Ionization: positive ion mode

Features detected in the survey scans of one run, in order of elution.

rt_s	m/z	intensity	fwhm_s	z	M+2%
865	1024.392	2.9e1	4	-	-
865	1504.573	1.7e1	5	-	-
866	503.189	3.0e1	7	-	-
866	527.198	2.2e1	3	-	-
866	1019.349	1.9e1	3	1	-
866	243.882	3.4e1	6	-	-
866	284.904	2.2e1	9	-	-
866	636.579	1.7e1	6	-	-
867	291.596	3.1e1	7	-	-
867	112.523	2.4e1	8	-	-
868	270.589	5.6e1	17	-	-
868	269.087	2.9e1	8	-	-
868	641.063	2.8e1	5	-	-
868	521.200	1.6e1	2	-	-
869	304.960	2.1e1	4	-	-
869	528.299	1.6e1	8	-	-
869	520.454	1.4e1	4	-	-
869	140.999	3.6e1	4	-	-
869	606.558	1.5e1	7	-	-
869	1121.254	1.4e1	3	-	-
870	290.598	7.4e1	12	-	-
870	1023.361	5.8e1	4	-	-
870	947.451	4.9e1	16	1	-
870	542.165	4.9e1	12	-	-
870	352.308	4.0e1	5	-	-
870	271.590	3.3e1	16	-	-
870	705.397	2.9e1	3	-	-
870	512.697	2.5e1	7	-	-
870	101.079	2.1e1	4	-	-
870	917.446	2.1e1	3	-	-
870	537.151	4.6e1	4	-	-
870	536.156	3.3e1	9	-	-
870	733.388	3.0e1	8	-	-
870	724.406	1.9e1	6	-	-
870	144.986	1.4e1	9	-	-
871	511.190	6.2e1	4	-	-
871	143.964	5.4e1	12	-	-
871	182.964	3.5e1	6	-	-
871	484.246	3.4e1	13	-	-
871	640.279	1.9e1	3	-	-
871	568.103	1.7e1	3	-	-
871	592.530	1.6e1	5	-	-
871	518.431	1.5e1	7	-	-
871	1018.363	1.4e1	4	-	-
871	1023.377	6.7e1	3	-	-
871	502.194	5.5e1	11	-	-
871	680.426	2.5e1	5	-	-
871	1019.368	2.5e1	7	-	-
871	1503.584	2.5e1	3	1	-
871	552.513	1.8e1	3	-	-
871	594.555	1.6e1	3	-	-
871	780.762	1.4e1	7	-	-
872	988.439	6.6e1	12	1	-
872	578.160	5.2e1	15	-	-
872	512.195	4.4e1	13	-	-
872	542.153	4.4e1	11	-	-
872	759.444	3.5e1	9	-	-
872	968.464	3.0e1	3	-	-
872	639.071	4.3e1	6	-	-
872	140.993	3.3e1	6	-	-
872	497.283	2.4e1	5	-	-
872	737.345	1.9e1	8	-	-
872	115.972	1.6e1	5	-	-
873	270.593	5.6e1	3	-	-
873	705.405	5.0e1	6	-	-
873	1024.379	2.9e1	8	-	-
873	640.288	2.4e1	4	-	-
873	780.265	2.0e1	3	-	-
873	967.474	7.1e1	4	-	-
873	758.450	6.8e1	9	-	-
873	511.197	5.8e1	19	-	-
873	537.160	4.9e1	9	-	-
873	705.395	4.7e1	4	-	-
873	269.091	2.5e1	4	-	-
873	145.953	2.1e1	7	-	-
873	1043.356	1.7e1	7	-	-
874	143.961	4.8e1	6	-	-
874	543.158	4.1e1	16	-	-
874	503.188	3.4e1	7	-	-
874	723.408	3.1e1	5	-	-
874	101.075	2.7e1	13	-	-
874	607.133	2.0e1	8	-	-
874	580.181	2.0e1	5	-	-
874	600.369	2.0e1	7	-	-
874	312.250	7.2e1	5	-	-
874	638.390	2.9e1	2	-	-
874	679.366	1.7e1	4	-	-
875	467.242	8.2e1	8	-	-
875	186.977	3.6e1	7	-	-
875	243.872	2.9e1	9	-	-
875	579.171	1.8e1	3	-	-
875	511.701	2.6e1	3	-	-
875	618.555	1.7e1	10	-	-
876	537.150	5.3e1	3	-	-
876	182.961	3.6e1	3	-	-
876	291.599	3.3e1	9	-	-
876	687.082	1.9e1	5	-	-
876	536.483	1.9e1	5	-	-
876	245.881	1.8e1	11	-	-
876	433.208	3.1e1	7	-	-
